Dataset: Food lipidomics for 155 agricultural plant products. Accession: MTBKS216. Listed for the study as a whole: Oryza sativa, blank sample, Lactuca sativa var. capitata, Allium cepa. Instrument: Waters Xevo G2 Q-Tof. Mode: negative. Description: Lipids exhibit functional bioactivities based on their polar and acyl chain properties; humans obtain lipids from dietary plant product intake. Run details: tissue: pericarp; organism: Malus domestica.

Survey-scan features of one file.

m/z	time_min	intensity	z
219.850	10.15	2.3e2	-
695.455	10.15	2.0e2	-
130.987	10.15	2.0e2	-
671.477	10.15	1.6e2	-
221.841	10.16	3.6e2	-
159.893	10.16	1.7e2	-
157.931	10.16	1.6e2	-
115.000	10.16	1.1e2	-
148.052	10.16	2.0e2	-
224.905	10.17	1.4e2	-
117.018	10.17	1.0e2	-
320.716	10.17	2.0e2	-
197.808	10.18	3.6e2	-
135.019	10.18	2.1e2	-
146.966	10.18	4.9e2	-
134.891	10.18	1.7e2	-
121.038	10.20	2.1e2	-
160.892	10.20	9.8e1	-
286.755	10.21	1.5e2	-
200.860	10.21	1.6e2	-
318.718	10.22	1.1e2	-
144.882	10.22	2.9e2	-
219.840	10.22	1.7e2	-
430.632	10.22	1.5e2	-
320.713	10.23	5.7e2	-
115.001	10.23	2.3e2	-
142.881	10.23	3.2e2	-
123.055	10.23	2.3e2	-
485.295	10.23	1.7e2	-
322.712	10.24	3.8e2	-
157.926	10.24	1.6e2	-
136.055	10.25	1.1e2	-
257.819	10.25	1.1e2	-
695.475	10.25	3.1e2	-
319.234	10.25	1.5e2	-
133.040	10.25	1.0e2	-
197.808	10.26	3.8e2	-
322.717	10.26	4.8e2	-
195.815	10.26	2.6e2	-
697.468	10.26	1.6e2	-
